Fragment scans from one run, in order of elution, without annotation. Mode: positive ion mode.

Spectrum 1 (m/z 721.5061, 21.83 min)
large, above 20% of base peak: 184.0390
small, below 20%: 704.4631 703.5872 663.5861 661.3568 591.3589 580.7291 575.4592 574.4832 185.0028

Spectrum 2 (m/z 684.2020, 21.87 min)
large, above 20% of base peak: 429.0889 359.0289 355.0706 341.0181 285.0099 225.0433 221.0846 149.0450
small, below 20%: 281.0515 239.0953

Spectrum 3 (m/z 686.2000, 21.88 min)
large, above 20% of base peak: 361.0263 360.0292 359.0288 357.0678 355.0704 343.0158 342.0183 341.0179 221.0846 149.0449

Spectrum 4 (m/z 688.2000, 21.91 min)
large, above 20% of base peak: 431.0880 363.0240 362.0267 361.0263 357.0681 344.0161 343.0155 342.0180 221.0847 149.0450

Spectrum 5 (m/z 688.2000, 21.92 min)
large, above 20% of base peak: 433.1019 432.1423 431.1532 430.1870 357.0997
small, below 20%: 429.1667 359.1594 358.0937 356.0814 343.0573

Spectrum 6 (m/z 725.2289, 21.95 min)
large, above 20% of base peak: 682.5475 681.4956 626.5612
small, below 20%: 707.5250 706.5823 665.6049 664.4642 627.6381 601.5620 600.6668

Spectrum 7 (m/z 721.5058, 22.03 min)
large, above 20% of base peak: 506.3589 345.2100 184.0735
small, below 20%: 580.5347 553.9603 507.3620 362.3963 346.2138 283.2598 185.0773

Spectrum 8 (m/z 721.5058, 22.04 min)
large, above 20% of base peak: 704.6534 703.6926 663.6677 661.5914 629.5815 591.5618 580.6601 506.4587 493.3556 184.1166

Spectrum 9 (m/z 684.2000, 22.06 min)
large, above 20% of base peak: 429.0887 359.0288 355.0703 341.0178 225.0431 221.0845 149.0449
small, below 20%: 400.9845 281.0515 239.0952

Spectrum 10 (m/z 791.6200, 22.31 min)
large, above 20% of base peak: 185.0770 184.0735
small, below 20%: 186.0777 124.9999

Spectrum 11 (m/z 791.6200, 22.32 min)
large, above 20% of base peak: 185.0401 184.0428
small, below 20%: 186.0559

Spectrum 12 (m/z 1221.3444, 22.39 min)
large, above 20% of base peak: 1187.4625 1186.7130 505.1466 429.1373 357.1900 356.1127 341.0964
small, below 20%: 1185.8016 1176.0958 817.8443

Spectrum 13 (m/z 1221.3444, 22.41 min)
large, above 20% of base peak: 1186.3511 1184.5945 1162.0332 503.2969 430.1006 429.0975 355.2231
small, below 20%: 933.8776 834.6115 814.2781

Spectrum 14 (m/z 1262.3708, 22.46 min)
large, above 20% of base peak: 1206.0302 1175.5602 1148.4308 1091.4048 903.4421 859.4939 850.1686 828.3494 807.6688 605.6823

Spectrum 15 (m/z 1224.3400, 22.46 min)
large, above 20% of base peak: 1206.9476 1189.3820 967.8314 819.2867 818.5594 371.0608
small, below 20%: 1206.0428 924.3477 503.8588 374.0822

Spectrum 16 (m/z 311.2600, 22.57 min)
large, above 20% of base peak: 237.2261 219.2400 135.1167 121.0845
small, below 20%: 293.2818 149.1153 137.1299 125.1443 111.1211 109.1237

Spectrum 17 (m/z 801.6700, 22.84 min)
large, above 20% of base peak: 184.0449
small, below 20%: 783.7126 782.6821 741.6295 677.6311 676.6356 186.0720 185.0615

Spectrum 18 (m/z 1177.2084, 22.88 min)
large, above 20% of base peak: 1143.2180 1129.1779 1055.3340 1041.3059
small, below 20%: 1161.1371 1145.2693 1040.2178 967.2607 966.5986 953.1074

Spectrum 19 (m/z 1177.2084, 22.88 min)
large, above 20% of base peak: 1142.3018 1128.2013 1054.2168 1040.1727 966.2040 952.1227
small, below 20%: 1160.3051 1144.2922 1141.3516 1039.0776

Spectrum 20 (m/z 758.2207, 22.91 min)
large, above 20% of base peak: 415.0373 359.0290 355.0706 344.9770 341.0182 299.0621 281.0515 225.0434 221.0847 149.0451

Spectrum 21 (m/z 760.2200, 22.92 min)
large, above 20% of base peak: 417.0354 361.0263 359.0290 341.0180 299.0623 283.0487 281.0515 225.0435 221.0846 149.0450

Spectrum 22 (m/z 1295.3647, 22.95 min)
large, above 20% of base peak: 1261.4420 1260.7000 1259.6637 505.2286 504.2094 503.3092 431.2006 428.9869 355.1219
small, below 20%: 356.1870

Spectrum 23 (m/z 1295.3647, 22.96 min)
large, above 20% of base peak: 1260.3463 1259.7103 1258.9774 429.1596 356.1664 355.1528
small, below 20%: 1258.0964 504.1464 503.1865 430.1134

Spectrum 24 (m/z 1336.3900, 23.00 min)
large, above 20% of base peak: 1317.8726 1293.1617 1275.7168 1250.9893 1248.3988 1246.5068 1200.0229 1052.6262 1050.5511 1032.0975

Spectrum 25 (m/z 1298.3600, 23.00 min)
large, above 20% of base peak: 1263.3892 1262.6975 355.1043
small, below 20%: 1280.2058 1245.7291 1127.7672 505.8036 446.3310 356.1275 326.0297

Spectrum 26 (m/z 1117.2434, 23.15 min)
large, above 20% of base peak: 1101.3046 1100.2991 1083.0602 1069.3884 1058.6930 1011.4617 995.2516 981.2397 907.1955 893.1816

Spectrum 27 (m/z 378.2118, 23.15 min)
large, above 20% of base peak: 378.2078 280.0573 279.0532 262.0473 236.0665 141.0910 123.0807 113.0589 99.0439 97.0645

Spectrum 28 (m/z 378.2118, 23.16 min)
large, above 20% of base peak: 361.1887 360.2778 359.4113 343.2268 318.3428 248.1383 157.1596 123.1073 115.1165 113.0297

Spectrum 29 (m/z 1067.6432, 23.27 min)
large, above 20% of base peak: 1011.5813 955.5190 899.4564 843.3940
small, below 20%: 787.3323

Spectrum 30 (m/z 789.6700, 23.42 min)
large, above 20% of base peak: 184.1085
small, below 20%: 771.7988 770.8180 186.0603 185.0453

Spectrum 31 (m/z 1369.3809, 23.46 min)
large, above 20% of base peak: 1335.5485 1334.7261 445.1844 431.1376 429.1304 355.1000 341.1051
small, below 20%: 1333.3829 371.2019 343.0605

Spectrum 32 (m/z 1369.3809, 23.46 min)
large, above 20% of base peak: 1334.5480 1333.8347 1332.9232 504.1690 503.2618 430.2311 429.1484 356.0446 355.1455 341.0497

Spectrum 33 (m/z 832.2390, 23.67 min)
large, above 20% of base peak: 415.0370 359.0287 355.0703 341.0179 299.0619 285.0098 281.0512 221.0845 149.0449
small, below 20%: 225.0431

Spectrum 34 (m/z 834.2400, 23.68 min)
large, above 20% of base peak: 632.6342 357.0674 356.0702 355.0699 299.0616 285.0093 281.0510 225.0430 221.0843 149.0448

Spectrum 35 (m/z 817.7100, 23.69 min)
large, above 20% of base peak: 185.0711 184.0404
small, below 20%: 799.7837 798.6706 186.0385

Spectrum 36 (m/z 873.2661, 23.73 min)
large, above 20% of base peak: 830.6566 829.6558 814.6542 813.6721 812.7824 732.6981 731.6624 690.6569 689.6691
small, below 20%: 855.6445

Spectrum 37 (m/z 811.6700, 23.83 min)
large, above 20% of base peak: 811.6669 752.5931 628.6002
small, below 20%: 753.6016 629.6066 606.6185 184.0736 146.9819

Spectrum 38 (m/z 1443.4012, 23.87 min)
large, above 20% of base peak: 1409.2853 429.1556 355.0925
small, below 20%: 1408.1818 1407.2888 504.0427 503.0701 431.2028 341.1635 327.1153

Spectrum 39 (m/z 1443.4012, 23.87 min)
large, above 20% of base peak: 1408.1954 1406.9547 503.1682 429.2607 355.1414
small, below 20%: 1392.0464 504.2278 430.1898 341.0084 325.0758

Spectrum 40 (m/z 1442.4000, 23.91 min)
large, above 20% of base peak: 1407.4177 1406.5322 1405.3872 895.5320 821.6564 547.5239 521.7007 502.9543 429.1428 355.2835

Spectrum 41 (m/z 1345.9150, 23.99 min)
large, above 20% of base peak: 1328.0610 1286.0299 1277.7845 824.6822 823.6320 805.7773 799.4978 797.6286 755.1462 547.5092

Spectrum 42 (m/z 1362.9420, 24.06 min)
large, above 20% of base peak: 1345.2600 1319.1714 1318.2753 1303.2694 1302.1025 1259.3124 1109.4109 835.5291 823.6912 742.6290

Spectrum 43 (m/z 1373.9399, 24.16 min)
large, above 20% of base peak: 1356.4884 1355.7949 1314.8192 1288.8975 839.5223 835.5846 823.6931 821.5546 809.4363 566.1750

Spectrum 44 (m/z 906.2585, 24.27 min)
large, above 20% of base peak: 429.0889 359.0288 355.0704 341.0180 299.0621 285.0098 281.0513 225.0432 221.0845 149.0450

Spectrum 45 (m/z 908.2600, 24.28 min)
large, above 20% of base peak: 359.0290 357.0681 356.0708 355.0706 341.0178 299.0620 281.0515 225.0435 221.0846 149.0450

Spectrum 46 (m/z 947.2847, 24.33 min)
large, above 20% of base peak: 184.0733
small, below 20%: 889.6381 185.0763 125.0002

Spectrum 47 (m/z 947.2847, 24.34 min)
large, above 20% of base peak: 929.8472 928.8782 911.8401 889.7921 888.8392 887.8154 886.8621 864.8322 837.7778 817.6622

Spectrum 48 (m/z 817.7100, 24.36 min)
large, above 20% of base peak: 799.8641 185.0845 184.0631
small, below 20%: 799.0690 186.1639

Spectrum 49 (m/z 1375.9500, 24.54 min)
large, above 20% of base peak: 1359.5804 1357.7561 1311.9386 1268.2241 1012.2948 1010.9603 1007.7529 578.6656 576.6833 548.5326

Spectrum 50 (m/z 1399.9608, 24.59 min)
large, above 20% of base peak: 853.6310 852.5825 851.5305 850.6172 824.5118 823.5325 822.5670 575.6876 548.6049
small, below 20%: 577.6337

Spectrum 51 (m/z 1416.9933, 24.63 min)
large, above 20% of base peak: 1399.2303 1396.0565 1357.1754 871.4459 851.6418 850.7375 849.5944 824.4785 821.7310 573.6221

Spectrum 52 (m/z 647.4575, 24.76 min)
large, above 20% of base peak: 647.4589
small, below 20%: 591.3965 442.2952 441.2923 403.2404 385.2298 347.1775 291.1146 189.1641 147.1170

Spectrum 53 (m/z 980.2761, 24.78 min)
large, above 20% of base peak: 415.0367 359.0287 355.0702 341.0179 299.0619 285.0096 281.0511 225.0431 221.0844 149.0449

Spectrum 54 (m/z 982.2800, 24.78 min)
large, above 20% of base peak: 359.0288 357.0687 355.0706 341.0175 299.0620 281.0509 239.0955 225.0431 221.0845 149.0449

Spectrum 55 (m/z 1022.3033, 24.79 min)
large, above 20% of base peak: 1006.0667 1005.0331 987.3754 965.7393 963.6709 938.6182 840.6528 665.6444
small, below 20%: 839.9476 765.5768

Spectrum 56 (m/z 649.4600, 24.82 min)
large, above 20% of base peak: 649.4672 442.2958
small, below 20%: 593.4044 592.4008 443.2995 441.2929 404.2440 386.2334 348.1811 347.1779

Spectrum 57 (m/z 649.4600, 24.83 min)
large, above 20% of base peak: 592.5439 442.3535 441.4228
small, below 20%: 593.5056 591.5327 443.3064 386.3128 385.3363 348.2620 347.2453

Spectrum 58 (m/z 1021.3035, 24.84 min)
large, above 20% of base peak: 1004.0720 1002.9728 963.6489 961.8681 936.7172 839.8508 719.7976 663.8372
small, below 20%: 945.7452 747.6863

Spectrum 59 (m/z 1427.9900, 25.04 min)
large, above 20% of base peak: 577.5105 576.5061 276.9742 274.9697
small, below 20%: 733.4263 578.5130 575.5059 275.9723 256.9580 195.0044

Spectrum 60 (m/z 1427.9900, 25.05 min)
large, above 20% of base peak: 852.6379 851.6439 850.6476 849.5879 577.6640 576.6223 575.5962
small, below 20%: 878.7161 853.7107 578.6626

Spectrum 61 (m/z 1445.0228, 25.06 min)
large, above 20% of base peak: 1445.0233 1427.1519 1424.2438 877.7020 871.6232 853.5768 852.6165 851.6544 849.7173 575.6923

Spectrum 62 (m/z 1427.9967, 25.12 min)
large, above 20% of base peak: 1412.1349 1370.3441 853.7560 852.8066 851.6870 850.5577 849.5846 847.6791 593.2850 566.2378

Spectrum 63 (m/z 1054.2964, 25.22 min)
large, above 20% of base peak: 359.0289 356.0717 355.0703 341.0180 299.0623 281.0513 239.0954 225.0431 221.0846 149.0451

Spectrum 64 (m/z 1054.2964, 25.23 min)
large, above 20% of base peak: 359.0287 355.0704 341.0178 299.0622 285.0099 281.0514 239.0954 225.0433 221.0845 149.0450

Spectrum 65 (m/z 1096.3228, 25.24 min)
large, above 20% of base peak: 1079.9926 1079.0780 1077.0646 1039.8680 1012.7781 1009.2510 883.2872 798.7441 466.0657
small, below 20%: 1062.4644

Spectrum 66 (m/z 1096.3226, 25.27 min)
large, above 20% of base peak: 1079.0764 1077.9005 1075.9111 1036.1425
small, below 20%: 1074.8043 1065.5814 1054.4745 1052.1570 977.6954 826.4612

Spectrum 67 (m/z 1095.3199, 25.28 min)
large, above 20% of base peak: 1077.8423 1076.9468 1075.9767 1075.0408 1051.6464 1037.9797 1036.0667 1035.0358 909.9517
small, below 20%: 1036.9368

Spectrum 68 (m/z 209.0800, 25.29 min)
large, above 20% of base peak: 191.0352 167.0428 149.0395
small, below 20%: 163.1597 151.1749 139.1505

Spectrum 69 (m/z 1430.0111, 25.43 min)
large, above 20% of base peak: 854.6356 853.6427 852.5482 851.5123 850.6139 578.6157 577.5555 576.7964
small, below 20%: 849.6171 579.6036

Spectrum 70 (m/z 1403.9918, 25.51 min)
large, above 20% of base peak: 1386.3544 1385.1860 1344.6577 1343.6321 854.5667 853.6890 852.9237 826.4700 825.5107 824.3821

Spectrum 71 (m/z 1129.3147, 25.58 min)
large, above 20% of base peak: 359.0284 355.0703 341.0179 299.0620 285.0099 281.0514 239.0951 225.0430 221.0845 149.0449

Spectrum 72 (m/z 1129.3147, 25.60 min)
large, above 20% of base peak: 359.0288 356.0703 355.0706 341.0181 299.0618 285.0098 281.0514 225.0431 221.0846 149.0450

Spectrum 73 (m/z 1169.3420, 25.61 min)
large, above 20% of base peak: 1156.3868 1153.0936 1152.2233 1124.2366 1123.3711 1112.8994 1110.2073 1082.3472 1038.1350 545.4826

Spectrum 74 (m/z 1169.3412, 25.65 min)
large, above 20% of base peak: 1151.9156 1150.9314 1113.9725 1108.9816
small, below 20%: 1132.8033 1111.8816 1110.9072 1106.8281 1084.5714 887.9995

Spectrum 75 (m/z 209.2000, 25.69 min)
large, above 20% of base peak: 191.0568 167.0588 149.0254
small, below 20%: 189.9488 139.1057

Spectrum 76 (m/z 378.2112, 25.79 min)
large, above 20% of base peak: 361.1801 360.3150 343.1759 318.1941 115.1181 99.0838 97.1087
small, below 20%: 290.1335 248.2779 113.0559

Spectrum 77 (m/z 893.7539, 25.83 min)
large, above 20% of base peak: 893.7462
small, below 20%: 639.4955 637.4822 613.4696 611.4678 599.5074 577.5142 418.4696 343.2237 317.2089

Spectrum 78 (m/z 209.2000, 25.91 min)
large, above 20% of base peak: 191.0645 167.1427 149.0103
small, below 20%: 189.8777 166.1732

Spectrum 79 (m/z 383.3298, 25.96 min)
large, above 20% of base peak: 365.3354 327.1237 157.1165
small, below 20%: 323.1720 271.2155 253.2057 247.2919 163.1495 107.0867 81.0889

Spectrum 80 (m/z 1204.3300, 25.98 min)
large, above 20% of base peak: 505.1860 504.1827 503.0848 431.1533 430.1006 429.0800 356.1694 355.1100 341.0873 281.1076

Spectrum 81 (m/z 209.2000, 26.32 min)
large, above 20% of base peak: 191.0098 167.0275 149.0381
small, below 20%: 182.1944 153.1337 139.1446

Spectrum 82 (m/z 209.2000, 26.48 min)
large, above 20% of base peak: 191.0754 167.0551 148.9863
small, below 20%: 100.1231

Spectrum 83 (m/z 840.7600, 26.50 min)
large, above 20% of base peak: 567.5683 541.5620
small, below 20%: 823.7007 577.6165 571.5440 549.5438 519.5413 495.5364

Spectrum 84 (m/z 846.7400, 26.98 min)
large, above 20% of base peak: 829.8106 811.7935 575.5505 574.5795 573.5828 549.5284 548.5490 547.5287
small, below 20%: 577.5729 576.5631

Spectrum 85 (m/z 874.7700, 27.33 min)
large, above 20% of base peak: 857.8938 603.6265 602.6545 577.5856 576.6044 575.6066 574.6165
small, below 20%: 857.0044 601.6320 573.6191

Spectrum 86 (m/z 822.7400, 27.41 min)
large, above 20% of base peak: 551.5522 550.5638 549.5468 548.5699
small, below 20%: 805.8639 577.5764 525.5099 524.5253 523.5059 522.4998

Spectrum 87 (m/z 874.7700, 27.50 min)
large, above 20% of base peak: 857.8365 603.5982 602.5961 601.5821 577.5812 576.5947 575.5741 574.5974
small, below 20%: 856.8557 839.8456

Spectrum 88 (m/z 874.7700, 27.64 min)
large, above 20% of base peak: 857.8422 603.5939 575.5677 551.5612 550.5713
small, below 20%: 856.8329 601.6208 578.5945 577.5664 549.5593

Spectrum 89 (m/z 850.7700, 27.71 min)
large, above 20% of base peak: 833.8356 579.5554 578.5760 577.5909 576.6068 551.5132 550.5776 549.6241
small, below 20%: 604.6050 575.6026

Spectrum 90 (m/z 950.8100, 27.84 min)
large, above 20% of base peak: 933.9606 651.6475 627.6497 603.6516
small, below 20%: 915.9426 677.6669 629.6701 601.6669 577.6253 313.3331

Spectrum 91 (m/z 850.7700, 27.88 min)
large, above 20% of base peak: 833.9909 579.6290 578.6355 577.6339 576.6496 553.6154 552.6345 551.6207 550.6373 549.6357

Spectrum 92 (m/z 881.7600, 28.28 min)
large, above 20% of base peak: 625.6370 599.6115
small, below 20%: 627.6513 605.6632 603.6525 597.6201 581.6319 580.6196 579.6461 577.6132

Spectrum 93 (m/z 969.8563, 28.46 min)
large, above 20% of base peak: 953.0360
small, below 20%: 952.0041 935.0496 909.9531 698.8635 672.7533 670.8051 669.9777 664.9695 650.6927

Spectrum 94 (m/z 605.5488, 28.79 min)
large, above 20% of base peak: 341.3022 321.2788 293.2822 267.2433 265.2548 247.2338
small, below 20%: 531.5244 266.2383 149.1791 135.0679

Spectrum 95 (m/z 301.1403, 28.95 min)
large, above 20% of base peak: 284.2439 283.1442 259.2054 255.1479 241.1361 237.2828
small, below 20%: 257.2190 245.2484 219.2179 193.2072

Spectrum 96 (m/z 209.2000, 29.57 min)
large, above 20% of base peak: 191.0807 167.0348 149.0298

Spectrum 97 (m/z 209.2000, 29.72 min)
large, above 20% of base peak: 190.9862 167.0329 149.0085
small, below 20%: 182.1691 163.1356

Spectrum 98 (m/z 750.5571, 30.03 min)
large, above 20% of base peak: 733.6205 732.6248 692.4287 690.6808 690.0018 687.3791 676.4940 665.5405 620.4364
small, below 20%: 494.4461

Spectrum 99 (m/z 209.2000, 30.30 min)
large, above 20% of base peak: 191.0377 167.0027 149.0304
small, below 20%: 182.2265 139.1092

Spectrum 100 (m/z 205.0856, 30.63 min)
large, above 20% of base peak: 205.0861 163.9685 163.1120 159.1171 147.0030
small, below 20%: 193.2116 135.1172 121.1012 108.0094

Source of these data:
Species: Homo sapiens
Mass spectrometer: LTQ Orbitrap Velos
Method: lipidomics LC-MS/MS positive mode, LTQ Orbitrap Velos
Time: 24 h
Extract: chloroform/methanol lipid phase (MPLEx)
Treatment: Ebola virus infection
Material: hepatocarcinoma cell line cells
Title: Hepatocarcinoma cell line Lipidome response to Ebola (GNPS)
